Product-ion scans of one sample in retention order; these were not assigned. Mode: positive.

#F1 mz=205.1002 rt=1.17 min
{"x": [93.0565, 116.0602, 117.0538, 118.0630, 119.0874, 128.9535, 131.0663, 140.0462, 142.0627, 143.0764, 143.9958, 144.0435, 144.0824, 145.9347, 146.0599, 147.0642, 162.0089, 163.9445, 170.0593, 183.0255, 188.0704, 189.0719], "i": [57, 68, 88, 147, 50, 57, 50, 60, 50, 160, 107, 50, 145, 60, 270, 75, 50, 57, 130, 52, 1000, 112]}

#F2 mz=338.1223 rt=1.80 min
{"x": [97.0669, 135.1144, 138.9637, 215.0129, 218.0701, 248.9785, 291.0811, 297.0644, 333.2620, 336.1664], "i": [1000, 769, 961, 731, 884, 769, 769, 961, 731, 731]}

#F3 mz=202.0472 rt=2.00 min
{"x": [99.0315, 99.0474, 104.0517, 113.9692, 115.9858, 123.0800, 125.0640, 131.0608, 131.9691, 142.1149, 143.0606, 144.9971, 147.0826, 151.0830, 158.0778, 164.1186, 170.0678, 175.0322, 181.9834, 187.1013, 202.0437], "i": [30, 28, 93, 25, 32, 28, 30, 143, 36, 28, 40, 25, 25, 36, 26, 40, 28, 48, 25, 30, 1000]}

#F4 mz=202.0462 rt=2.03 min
{"x": [118.0560, 129.0461, 131.0590, 134.0073, 143.0573, 147.1187, 157.0696, 157.1393, 158.0678, 158.9639, 159.9405, 159.9757, 161.0386, 162.0074, 165.9729, 167.0633, 168.9134, 175.0338, 176.0305, 183.0939, 185.2296, 202.0442], "i": [49, 35, 104, 42, 35, 49, 35, 39, 49, 37, 39, 37, 44, 37, 48, 35, 48, 122, 46, 42, 39, 1000]}

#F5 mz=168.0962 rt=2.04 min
{"x": [98.1019, 109.0297, 111.0087, 117.0923, 118.0980, 131.1061, 141.0550, 142.9789, 144.9604, 147.0319, 148.0776, 149.1176, 150.1210, 158.0553], "i": [120, 135, 99, 109, 115, 391, 78, 109, 94, 120, 120, 1000, 109, 120]}

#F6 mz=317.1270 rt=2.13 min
{"x": [105.0330, 149.0620, 151.0390, 167.0739, 171.0987, 172.0988, 177.0502, 177.0933, 180.0255, 194.0497, 197.0110, 202.1848, 207.0699, 209.0799, 216.9910, 221.0927, 223.1015, 227.0953, 251.0848, 274.0687, 282.1083], "i": [124, 291, 69, 52, 1000, 82, 65, 59, 75, 72, 62, 69, 72, 118, 69, 72, 69, 49, 101, 75, 75]}

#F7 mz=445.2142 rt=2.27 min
{"x": [117.0697, 121.0613, 123.0799, 123.1240, 130.0759, 135.0452, 157.9680, 158.0730, 172.0925, 207.1051, 211.1136, 241.0867, 247.1300, 265.1436, 266.1454, 283.1640, 315.1681, 369.1988, 395.2371, 424.0724, 442.1772, 443.1764], "i": [56, 59, 81, 61, 59, 63, 56, 54, 51, 54, 105, 54, 234, 1000, 146, 56, 61, 54, 56, 56, 95, 110]}

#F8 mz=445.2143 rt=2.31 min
{"x": [111.0456, 119.0810, 123.0931, 131.0891, 133.1025, 143.0833, 147.0795, 159.0846, 159.1180, 177.1191, 187.1108, 188.1144, 217.1238, 218.1257, 235.1363, 247.1338, 248.1399, 265.1434, 266.1440, 267.1494, 283.1657, 387.1407], "i": [110, 53, 47, 82, 47, 47, 51, 49, 70, 51, 45, 47, 121, 49, 70, 184, 45, 1000, 274, 86, 72, 57]}

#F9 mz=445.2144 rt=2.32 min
{"x": [104.0558, 105.0702, 128.0634, 129.0720, 133.0943, 147.0417, 158.0754, 159.0819, 159.1163, 168.0954, 181.0601, 199.1095, 217.1216, 229.1210, 235.1364, 247.1333, 248.1291, 251.1290, 265.1439, 266.1471, 369.0956, 387.2345], "i": [41, 53, 45, 41, 61, 43, 45, 41, 83, 41, 47, 51, 43, 83, 104, 208, 43, 47, 1000, 90, 43, 45]}

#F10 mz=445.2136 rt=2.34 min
{"x": [91.0600, 95.0522, 103.0551, 131.0878, 144.0541, 149.0932, 150.1023, 159.0806, 177.1086, 199.1082, 207.1338, 211.1198, 217.1194, 221.0781, 247.1309, 265.1446, 266.1475, 271.0951, 283.1578, 295.1727, 328.0637, 443.1080], "i": [55, 53, 46, 51, 44, 55, 46, 84, 46, 78, 46, 55, 51, 46, 367, 1000, 105, 51, 53, 46, 49, 51]}

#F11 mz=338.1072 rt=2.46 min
{"x": [166.9941, 181.0547, 250.0873, 277.1152, 279.0016, 283.0711, 283.2015, 285.9550, 286.0458, 295.0429, 298.0764, 338.1083], "i": [296, 296, 423, 296, 268, 282, 268, 268, 352, 282, 282, 1000]}

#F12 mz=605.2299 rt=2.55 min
{"x": [151.0342, 155.0753, 177.0503, 181.0487, 189.0864, 192.0780, 196.0051, 249.1086, 251.1249, 267.1258, 269.1247, 285.0580, 293.1404, 309.1388, 327.0776, 350.1815, 433.1562, 441.0995, 447.1833, 588.3558, 589.6441, 603.1990], "i": [388, 429, 530, 388, 408, 449, 388, 490, 510, 388, 571, 429, 408, 530, 388, 490, 510, 388, 408, 408, 490, 1000]}

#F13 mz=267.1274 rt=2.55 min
{"x": [92.0639, 102.0497, 105.0662, 115.0554, 128.0640, 129.0702, 131.0504, 141.0704, 145.0678, 159.0779, 170.0720, 187.0740, 189.0912, 204.0776, 213.1135, 216.0842, 217.0760, 219.1040, 231.0999, 249.1120, 250.1138, 265.1358], "i": [51, 56, 71, 148, 152, 129, 79, 71, 56, 141, 66, 69, 113, 56, 75, 71, 54, 69, 81, 1000, 233, 131]}

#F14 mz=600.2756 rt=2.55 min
{"x": [119.0463, 129.0693, 151.0391, 171.0780, 173.0568, 175.0745, 181.0571, 187.0741, 192.0725, 216.0767, 218.0966, 219.1002, 221.1176, 237.1208, 249.1118, 250.1156, 251.1285, 267.0803, 267.1221, 268.1246, 496.7015, 519.0035], "i": [52, 55, 57, 99, 89, 57, 55, 97, 60, 112, 52, 107, 82, 52, 1000, 144, 169, 67, 405, 129, 62, 55]}

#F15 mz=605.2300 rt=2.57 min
{"x": [159.0869, 161.0640, 181.0429, 182.0506, 229.0412, 249.1124, 250.1148, 252.1856, 267.1279, 292.0181, 296.1195, 308.9586, 321.2074, 326.0536, 333.9339, 365.1365, 521.6791, 544.1624, 556.8034, 602.2188, 602.7123, 605.2222], "i": [47, 58, 43, 56, 43, 86, 86, 43, 73, 51, 45, 47, 51, 51, 47, 109, 77, 45, 45, 60, 79, 1000]}

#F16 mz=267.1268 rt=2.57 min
{"x": [95.0832, 111.1177, 115.0554, 128.0614, 141.0694, 142.0770, 145.0642, 149.0834, 157.0651, 160.0538, 181.0621, 187.0774, 189.0917, 222.1168, 227.0537, 229.0179, 231.1010, 247.0281, 249.1137, 250.1153, 265.1415, 267.1232], "i": [70, 58, 55, 105, 145, 58, 115, 68, 65, 58, 53, 143, 53, 60, 60, 108, 113, 58, 1000, 208, 246, 70]}

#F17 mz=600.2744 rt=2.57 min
{"x": [123.0424, 131.0845, 144.0555, 145.0618, 156.0577, 159.0786, 179.0510, 187.0800, 189.0913, 193.0851, 203.0678, 218.0955, 219.1009, 221.1186, 226.1110, 231.0964, 249.1122, 250.1129, 267.1216, 268.1292, 331.1134, 365.1331], "i": [58, 91, 51, 116, 53, 130, 53, 79, 128, 47, 81, 51, 86, 123, 56, 65, 1000, 186, 537, 95, 49, 81]}

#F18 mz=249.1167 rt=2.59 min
{"x": [115.0553, 116.0680, 128.0624, 129.0701, 132.0570, 137.0579, 141.0706, 144.0579, 145.0646, 155.0653, 157.0896, 161.0639, 175.0981, 178.0410, 187.0731, 188.0781, 191.0791, 191.1031, 216.0783, 217.1434, 231.0997, 247.1093], "i": [900, 357, 829, 443, 343, 343, 600, 400, 714, 386, 586, 614, 400, 414, 1000, 457, 372, 500, 443, 357, 429, 372]}

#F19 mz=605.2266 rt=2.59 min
{"x": [163.0406, 167.0736, 210.1605, 232.0629, 249.1099, 263.0807, 265.1420, 281.0941, 305.9884, 309.1298, 338.1104, 343.1115, 365.1350, 391.0229, 455.1008, 455.1517, 496.1654, 517.1254, 568.2568, 603.2007, 605.2221], "i": [76, 68, 72, 83, 122, 72, 76, 83, 68, 72, 86, 83, 173, 79, 68, 72, 79, 76, 72, 47, 1000]}

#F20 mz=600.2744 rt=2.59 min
{"x": [110.0765, 147.0826, 153.0689, 159.0826, 167.0771, 171.0820, 187.0771, 188.0816, 189.0939, 192.0835, 201.0669, 204.0788, 219.0993, 221.1164, 249.1122, 250.1204, 251.1267, 267.1234, 268.1269, 421.1498, 512.7177, 593.6965], "i": [76, 79, 155, 100, 83, 72, 86, 72, 166, 72, 93, 159, 217, 138, 1000, 259, 297, 493, 141, 76, 72, 79]}

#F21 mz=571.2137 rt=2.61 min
{"x": [109.0257, 125.0596, 143.0812, 153.0526, 167.0699, 181.0502, 182.0521, 182.0908, 199.0603, 219.0985, 220.1090, 222.0339, 238.1138, 251.0487, 283.0859, 319.1177, 325.0909, 325.1639, 337.1162, 343.0998, 380.1197, 569.2032], "i": [77, 77, 77, 165, 128, 1000, 128, 77, 121, 178, 77, 77, 77, 84, 118, 118, 135, 121, 104, 155, 94, 128]}

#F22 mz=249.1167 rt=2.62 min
{"x": [91.0575, 115.0544, 128.0625, 137.0207, 141.0685, 144.0586, 145.0588, 157.0664, 159.0806, 161.0987, 171.0487, 187.0794, 189.0923, 198.0674, 199.0704, 204.0799, 219.1052, 230.9982, 231.1042, 232.0938, 234.0903, 239.0719], "i": [275, 571, 450, 297, 275, 275, 483, 605, 363, 395, 494, 1000, 571, 297, 330, 890, 330, 286, 472, 297, 461, 275]}

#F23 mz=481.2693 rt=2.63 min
{"x": [133.0288, 141.1213, 145.0523, 153.0050, 168.0748, 171.1430, 195.1015, 209.0581, 212.0844, 226.0752, 257.1253, 263.1375, 265.1038, 265.1390, 267.1571, 268.0852, 305.1212, 307.0988, 312.1048, 321.1344, 364.1544, 462.2756], "i": [442, 581, 558, 465, 465, 465, 535, 488, 465, 581, 465, 558, 395, 1000, 1000, 465, 442, 442, 535, 326, 442, 442]}

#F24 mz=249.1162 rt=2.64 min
{"x": [115.0548, 116.0623, 117.0684, 128.0607, 141.0712, 144.0564, 145.0634, 146.0708, 152.0596, 159.0804, 161.0601, 161.0990, 187.0772, 189.0899, 199.0729, 201.0528, 204.0789, 206.0898, 216.0753, 219.1026, 233.1173, 247.0999], "i": [907, 288, 271, 330, 373, 305, 305, 271, 280, 661, 458, 330, 661, 1000, 322, 305, 398, 322, 364, 314, 347, 280]}

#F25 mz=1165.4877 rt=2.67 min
{"x": [114.1050, 179.0584, 187.0779, 207.1049, 219.1033, 221.1153, 231.0971, 241.0741, 249.1127, 250.1152, 267.1214, 267.1998, 268.1276, 269.1310, 343.0968, 412.1730, 421.1863, 430.1900, 519.1934, 583.2236, 621.1846, 835.3088], "i": [48, 57, 84, 45, 54, 52, 45, 52, 1000, 261, 714, 52, 224, 88, 57, 50, 125, 59, 52, 88, 66, 48]}

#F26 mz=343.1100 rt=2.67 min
{"x": [105.0347, 106.0322, 127.0385, 140.0420, 145.0522, 155.0719, 163.0757, 164.0770, 167.0890, 181.0492, 182.0534, 197.0752, 199.0585, 200.0673, 212.0408, 228.0522, 276.9991, 290.1320, 313.0712, 325.0860, 341.1905, 343.1051], "i": [253, 66, 66, 72, 78, 128, 425, 181, 75, 1000, 75, 69, 122, 69, 81, 94, 66, 75, 72, 144, 94, 172]}

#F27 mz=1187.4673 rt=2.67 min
{"x": [204.0747, 249.1132, 250.1191, 267.1261, 268.1241, 269.1212, 341.0742, 354.7648, 435.1194, 460.1234, 600.2693, 603.2631, 604.2695, 605.2207, 606.2176, 607.2061, 658.1427, 723.7200, 745.2395, 824.1416, 893.8110, 1113.3875], "i": [75, 357, 117, 146, 97, 71, 71, 84, 78, 68, 114, 71, 71, 1000, 318, 71, 68, 65, 65, 78, 75, 68]}

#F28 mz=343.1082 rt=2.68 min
{"x": [97.0282, 105.0342, 137.0649, 137.0975, 147.0802, 151.0317, 155.0703, 163.0754, 164.0765, 181.0504, 182.0522, 198.0562, 199.0596, 209.0236, 236.0627, 313.1021, 319.1938, 325.0917, 326.0883, 341.1978, 341.2543, 343.1054], "i": [93, 267, 49, 56, 49, 51, 84, 355, 109, 1000, 122, 62, 156, 49, 51, 56, 53, 202, 60, 56, 64, 78]}

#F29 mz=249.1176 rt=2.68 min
{"x": [103.0604, 115.0549, 118.0397, 127.0552, 130.0425, 141.0711, 144.0531, 146.0765, 147.9858, 157.0573, 160.0488, 161.0943, 167.0736, 169.0401, 169.1229, 187.0732, 193.0989, 201.0858, 203.0763, 204.0804, 216.0818, 219.0987], "i": [333, 651, 365, 365, 365, 524, 365, 397, 333, 635, 381, 1000, 333, 349, 429, 619, 349, 476, 413, 349, 524, 619]}

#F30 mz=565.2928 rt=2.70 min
{"x": [95.0502, 119.0853, 145.0308, 167.0737, 168.0697, 181.0497, 239.1243, 246.1322, 264.1383, 267.1608, 297.0269, 298.1621, 314.0960, 337.0977, 343.0977, 367.1579, 385.2224, 483.1482, 502.1310, 545.3349, 556.7332, 563.1388], "i": [436, 400, 364, 345, 364, 400, 364, 364, 364, 491, 400, 345, 382, 364, 364, 400, 364, 382, 364, 364, 418, 1000]}

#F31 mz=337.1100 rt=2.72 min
{"x": [115.0564, 143.1240, 149.1247, 160.1242, 172.1458, 173.0809, 177.0953, 183.0606, 197.0502, 206.0592, 213.0468, 249.0790, 267.1566, 277.1350, 292.0963, 295.0155, 303.1364, 305.0988, 310.1725, 318.2046, 335.0866, 335.1455], "i": [769, 731, 962, 731, 731, 1000, 769, 846, 923, 885, 808, 769, 769, 769, 846, 769, 731, 808, 769, 654, 962, 692]}

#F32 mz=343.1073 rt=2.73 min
{"x": [95.0482, 105.0341, 109.0132, 110.0348, 123.0114, 127.0776, 145.0546, 153.0549, 156.0770, 161.0639, 163.0750, 164.0769, 181.0494, 182.0531, 199.0582, 214.1770, 242.0753, 284.1557, 285.2191, 319.1476, 325.0920, 341.1905], "i": [67, 131, 73, 61, 64, 67, 67, 61, 64, 61, 527, 88, 1000, 162, 128, 82, 61, 70, 64, 76, 201, 149]}

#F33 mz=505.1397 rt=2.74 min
{"x": [133.0856, 177.1107, 181.0500, 182.0531, 191.0654, 199.0647, 205.0985, 218.0701, 219.1254, 221.1339, 261.1129, 264.0865, 265.1429, 269.1662, 291.0404, 293.0484, 303.1052, 357.0942, 410.0810, 433.1105, 472.2587, 503.3091], "i": [1000, 611, 389, 189, 256, 211, 211, 211, 222, 256, 478, 267, 344, 189, 278, 222, 222, 344, 289, 222, 278, 778]}

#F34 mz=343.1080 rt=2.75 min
{"x": [104.0659, 105.0332, 106.0384, 108.0200, 110.0389, 125.0151, 138.0255, 145.0471, 153.0549, 155.0672, 163.0752, 179.1091, 181.0506, 182.0548, 199.0613, 220.0416, 257.0710, 283.0800, 325.0909, 326.1015, 341.1962, 343.1038], "i": [72, 224, 72, 81, 72, 84, 72, 75, 103, 78, 897, 100, 1000, 215, 118, 72, 78, 84, 209, 115, 109, 187]}

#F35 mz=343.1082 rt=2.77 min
{"x": [97.0309, 99.0474, 105.0334, 108.0202, 109.0291, 125.0552, 127.0382, 137.0230, 163.0762, 175.0718, 177.1217, 181.0497, 182.0527, 183.0579, 194.0421, 199.0592, 267.1582, 280.0984, 287.1564, 320.0966, 325.0914, 341.1936], "i": [71, 68, 494, 65, 110, 65, 107, 80, 688, 71, 68, 1000, 289, 77, 71, 262, 65, 77, 68, 71, 199, 164]}

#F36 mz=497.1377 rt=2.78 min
{"x": [108.0211, 153.0569, 155.0669, 167.0659, 181.0496, 182.0537, 191.0406, 199.0603, 201.0133, 209.0868, 210.0769, 212.0902, 236.0016, 243.1344, 261.0872, 280.1550, 291.0574, 325.0491, 325.0940, 343.1032, 417.1041, 419.1157], "i": [62, 118, 65, 69, 1000, 90, 81, 109, 59, 69, 62, 59, 72, 65, 59, 59, 72, 65, 146, 240, 69, 72]}

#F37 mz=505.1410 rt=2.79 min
{"x": [107.0830, 118.0353, 121.1093, 135.0833, 147.0488, 177.1659, 191.1456, 196.1664, 209.0896, 209.1536, 211.0664, 261.0517, 265.1407, 267.1516, 293.1266, 305.1820, 426.1708, 432.1097, 434.0584, 445.1421, 503.1103, 503.1489], "i": [1000, 308, 308, 323, 308, 538, 354, 369, 400, 723, 323, 323, 339, 400, 323, 354, 446, 339, 339, 369, 323, 431]}

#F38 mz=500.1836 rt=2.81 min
{"x": [92.0600, 107.0851, 137.0584, 150.0681, 152.0400, 153.0537, 164.0448, 165.0573, 171.0753, 181.0496, 182.0534, 199.0613, 209.1535, 211.0982, 231.0857, 313.0924, 319.1724, 325.0882, 343.1010, 478.6616, 484.3110, 498.1779], "i": [69, 69, 69, 83, 73, 73, 80, 76, 80, 1000, 128, 142, 107, 76, 80, 90, 83, 183, 505, 73, 86, 83]}

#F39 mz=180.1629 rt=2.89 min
{"x": [98.9742, 100.9925, 101.0972, 107.0703, 108.0728, 119.0594, 123.0115, 126.0444, 128.0600, 132.0582, 141.0659, 145.0158, 145.1221, 153.0629, 154.0779, 159.0693, 160.0939, 161.0581, 163.1341, 164.1346, 164.1562, 169.1023], "i": [97, 94, 91, 1000, 118, 76, 73, 69, 79, 69, 133, 118, 85, 142, 190, 69, 73, 142, 937, 236, 76, 69]}

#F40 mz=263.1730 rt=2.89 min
{"x": [95.0889, 101.0959, 125.0195, 126.0442, 154.0761, 163.0100, 163.1116, 179.1117, 182.1065, 191.0339, 199.0618, 201.0820, 209.1586, 217.0497, 218.0554, 227.1307, 227.1624, 231.1008, 235.0639, 236.0703, 237.1042, 245.1385], "i": [56, 61, 54, 113, 59, 56, 50, 59, 1000, 72, 52, 74, 70, 117, 63, 52, 151, 63, 230, 50, 79, 77]}

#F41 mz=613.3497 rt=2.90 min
{"x": [143.1025, 151.0781, 158.9991, 181.0425, 205.0728, 217.1082, 229.1495, 267.1606, 268.1674, 277.1547, 305.2043, 307.0708, 319.1119, 319.1652, 345.1509, 366.1395, 369.2192, 435.1626, 465.7957, 484.0835, 504.0570, 534.2321], "i": [531, 469, 429, 449, 449, 469, 469, 1000, 469, 449, 490, 469, 469, 469, 449, 490, 714, 653, 490, 469, 510, 490]}

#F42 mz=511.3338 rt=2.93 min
{"x": [134.9734, 137.0602, 149.0615, 153.0581, 181.0495, 199.0626, 203.0705, 212.1711, 222.0782, 229.0922, 239.1148, 249.1441, 267.1554, 268.1605, 297.1123, 309.1262, 319.1083, 326.0953, 332.0291, 343.0963, 382.1377, 509.1493], "i": [56, 59, 49, 108, 146, 46, 62, 56, 64, 54, 51, 51, 1000, 308, 49, 62, 49, 59, 51, 44, 51, 54]}

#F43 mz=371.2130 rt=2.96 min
{"x": [98.9763, 105.0673, 109.1020, 120.0548, 133.1014, 135.0829, 137.0972, 140.0792, 142.9836, 147.1694, 149.0979, 173.1253, 185.1132, 191.1430, 192.1458, 209.1527, 223.1045, 275.0866, 295.1143, 351.0934, 352.1708, 369.2214], "i": [84, 84, 80, 84, 1000, 135, 415, 80, 76, 87, 76, 142, 84, 902, 276, 400, 91, 84, 87, 80, 84, 251]}

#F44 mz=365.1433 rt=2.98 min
{"x": [120.0571, 131.0390, 141.0929, 148.0487, 165.0557, 172.8795, 179.0745, 185.1158, 217.0490, 221.0957, 229.0472, 236.1399, 243.1031, 256.0680, 266.0934, 284.0217, 319.1760, 329.8809, 333.0952, 336.1392, 347.2003, 363.1775], "i": [511, 447, 468, 447, 425, 447, 468, 830, 383, 404, 425, 1000, 447, 468, 468, 489, 447, 404, 425, 425, 489, 383]}

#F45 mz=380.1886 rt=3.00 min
{"x": [99.0434, 109.0609, 121.0655, 124.9595, 131.0594, 150.0675, 189.1122, 191.1120, 215.0391, 215.1499, 219.0312, 230.1045, 230.1377, 237.0258, 248.1400, 249.1421, 252.1286, 310.0848, 319.0970, 329.0580, 347.1743, 371.2242], "i": [65, 72, 117, 78, 81, 257, 65, 68, 65, 65, 68, 75, 65, 68, 1000, 218, 169, 85, 72, 88, 68, 68]}

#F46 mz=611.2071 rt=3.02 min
{"x": [129.0535, 147.0635, 153.0186, 177.0545, 178.0594, 195.0272, 283.8338, 303.0859, 304.0898, 305.1013, 366.1371, 369.0912, 402.1534, 413.1169, 414.1224, 421.1721, 431.1260, 432.1379, 449.1446, 450.1460, 465.1427, 466.1318], "i": [106, 153, 170, 203, 143, 126, 74, 1000, 321, 114, 69, 123, 74, 81, 104, 94, 195, 74, 203, 106, 207, 133]}

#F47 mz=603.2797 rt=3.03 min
{"x": [117.0717, 153.0159, 181.0500, 205.0898, 207.1049, 209.0482, 212.0970, 223.0688, 227.0590, 228.0603, 245.0707, 245.1285, 246.0684, 261.1030, 263.0810, 264.0864, 266.1095, 351.0225, 383.7367, 415.1627, 416.1667, 417.1736], "i": [65, 46, 75, 46, 46, 140, 52, 50, 360, 73, 460, 48, 65, 48, 210, 56, 46, 48, 54, 1000, 219, 50]}

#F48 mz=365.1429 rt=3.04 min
{"x": [120.0809, 122.0365, 125.0973, 153.0910, 181.0472, 185.1132, 203.1470, 228.0222, 249.1516, 325.0704, 325.1349, 331.2108, 343.0891, 349.0771, 358.1467, 362.2028, 362.6896, 363.1778, 363.2858], "i": [1000, 846, 808, 731, 654, 808, 731, 923, 923, 923, 808, 769, 923, 769, 769, 884, 808, 692, 769]}

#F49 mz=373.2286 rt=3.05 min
{"x": [104.0638, 109.0640, 109.1010, 110.1078, 113.0985, 119.0894, 123.0842, 135.1177, 137.0952, 147.0512, 149.1315, 151.1465, 175.1539, 185.1153, 193.1591, 199.1454, 211.1694, 212.1741, 215.0362, 236.9432, 249.8891, 333.0903], "i": [84, 168, 172, 103, 111, 172, 88, 366, 84, 84, 84, 92, 107, 103, 553, 88, 1000, 153, 88, 88, 84, 99]}

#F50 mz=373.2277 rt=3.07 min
{"x": [107.0879, 109.1025, 110.1057, 119.0549, 123.1144, 133.0873, 135.1165, 139.1185, 147.1181, 151.1495, 155.1000, 161.0766, 175.1481, 176.1537, 193.1591, 194.1667, 211.1690, 212.1715, 331.1169, 337.1678, 339.1640, 355.2482], "i": [84, 218, 78, 75, 75, 136, 292, 81, 75, 75, 91, 78, 221, 140, 510, 101, 1000, 185, 81, 78, 81, 107]}

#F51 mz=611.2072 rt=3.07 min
{"x": [129.0518, 147.0633, 153.0179, 177.0553, 179.0388, 195.0349, 249.1041, 281.0677, 301.0670, 302.0705, 303.0852, 304.0909, 316.1604, 345.0966, 427.1318, 431.1345, 432.1359, 449.1413, 463.1268, 465.1318, 466.1378, 477.9616], "i": [157, 236, 154, 183, 135, 90, 94, 97, 94, 139, 1000, 202, 101, 247, 97, 131, 105, 124, 161, 97, 97, 105]}

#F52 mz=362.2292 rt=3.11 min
{"x": [105.0342, 133.0860, 163.0750, 167.0735, 167.1069, 173.0808, 197.1003, 198.9188, 199.1207, 220.1536, 221.1400, 222.1434, 243.1591, 302.0710, 309.2094, 314.1415, 325.1816, 326.2289, 340.2375, 360.3135, 360.3663, 362.2242], "i": [365, 318, 1000, 235, 247, 247, 294, 235, 294, 247, 459, 247, 282, 235, 247, 235, 282, 706, 235, 247, 271, 282]}

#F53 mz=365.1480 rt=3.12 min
{"x": [94.0719, 99.0810, 137.0974, 167.0735, 171.0570, 181.0699, 208.9515, 223.0896, 226.0450, 233.1726, 243.0956, 247.1216, 291.1521, 291.1909, 302.1227, 303.1569, 305.2478, 328.1064, 341.2393, 344.1985, 347.1765, 357.0076], "i": [559, 588, 794, 676, 588, 676, 588, 618, 706, 706, 1000, 676, 588, 676, 588, 588, 588, 588, 911, 735, 882, 706]}

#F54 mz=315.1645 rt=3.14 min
{"x": [103.0583, 105.0326, 105.0697, 107.0498, 108.0542, 127.1111, 133.0264, 133.0651, 135.0843, 149.0595, 149.1010, 150.0594, 151.0414, 153.0910, 177.0924, 183.1035, 191.1079, 196.1385, 214.0518, 250.0965, 258.0824, 297.1473], "i": [62, 162, 157, 1000, 139, 52, 54, 583, 52, 536, 77, 85, 54, 52, 70, 93, 134, 57, 62, 85, 64, 103]}

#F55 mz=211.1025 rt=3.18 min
{"x": [92.0581, 99.0414, 105.0340, 106.0373, 119.0505, 129.0732, 129.0913, 141.0031, 149.0592, 150.0613, 151.0762, 152.1405, 154.0691, 173.1017, 194.0558], "i": [55, 89, 596, 126, 63, 55, 55, 63, 1000, 184, 47, 60, 55, 60, 50]}

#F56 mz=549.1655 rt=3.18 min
{"x": [147.9760, 149.0615, 182.0558, 206.0533, 215.0157, 234.0800, 242.1216, 271.9432, 287.1495, 337.1064, 338.1039, 365.1412, 385.2727, 391.1760, 478.0439, 525.9908, 526.9841, 527.4982, 528.2017, 530.9330, 534.0114, 546.6437], "i": [91, 105, 100, 105, 105, 100, 209, 100, 95, 1000, 145, 95, 100, 91, 91, 91, 132, 159, 91, 95, 114, 105]}

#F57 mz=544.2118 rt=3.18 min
{"x": [109.0276, 125.0611, 133.0896, 140.0485, 154.0553, 155.0662, 165.0875, 181.0497, 182.0507, 185.0813, 199.0575, 218.0612, 233.0822, 283.0741, 325.0944, 335.1796, 337.1065, 343.1015, 457.6617, 480.4944, 498.4929, 508.0015], "i": [64, 88, 64, 64, 62, 88, 60, 1000, 155, 389, 196, 57, 172, 84, 81, 72, 317, 418, 69, 62, 112, 64]}

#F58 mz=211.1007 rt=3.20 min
{"x": [98.9840, 105.0341, 106.0359, 149.0600, 150.0630, 186.9353, 195.0985, 209.1131], "i": [12, 372, 39, 1000, 157, 12, 11, 13]}

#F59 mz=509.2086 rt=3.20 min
{"x": [110.0388, 133.0653, 145.0880, 153.0560, 165.0904, 181.0495, 182.0549, 183.0308, 191.0983, 199.0582, 200.0672, 215.1060, 219.0193, 230.0109, 233.0809, 279.0942, 283.0305, 294.0768, 301.2076, 325.0922, 325.1564, 343.1020], "i": [71, 62, 71, 73, 60, 1000, 139, 82, 57, 117, 57, 68, 57, 82, 60, 60, 65, 73, 62, 141, 62, 348]}

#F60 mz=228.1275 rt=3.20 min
{"x": [105.0346, 127.1178, 128.9602, 138.0651, 143.9981, 149.0599, 150.0640, 151.1085, 157.1044, 163.9454, 181.9506, 186.9571, 199.0196, 204.9674, 208.0788, 211.0936, 215.0156, 218.1081, 226.1078], "i": [390, 42, 39, 41, 37, 1000, 240, 39, 35, 28, 34, 37, 35, 42, 41, 92, 57, 41, 37]}

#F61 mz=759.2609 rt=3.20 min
{"x": [121.0657, 122.0387, 156.9898, 159.0742, 163.1039, 181.0551, 189.0479, 189.0944, 233.0815, 238.9456, 249.0819, 433.2343, 532.6797, 546.1388, 546.6332, 549.1578, 550.1635, 551.1811, 573.1293, 598.0978, 756.2753], "i": [71, 95, 95, 75, 99, 79, 103, 87, 87, 79, 75, 79, 83, 67, 91, 1000, 651, 119, 83, 87, 52]}

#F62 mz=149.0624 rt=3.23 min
{"x": [105.0348, 106.0359, 109.0277, 119.0570, 130.0127, 137.0416, 149.0586], "i": [383, 220, 67, 55, 78, 67, 1000]}

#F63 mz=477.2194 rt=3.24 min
{"x": [147.0777, 151.0377, 160.0487, 163.0516, 166.1600, 169.0443, 190.0854, 191.0845, 194.1112, 195.0958, 197.0585, 199.0777, 200.0898, 209.0925, 219.0829, 226.8828, 233.0924, 279.1398, 280.1412, 297.1487, 298.1486, 313.0817], "i": [96, 162, 108, 96, 100, 96, 108, 129, 100, 112, 183, 158, 133, 100, 167, 100, 162, 546, 117, 1000, 363, 133]}

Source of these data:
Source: Homo sapiens
MS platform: maXis
Material: skin swab
Study: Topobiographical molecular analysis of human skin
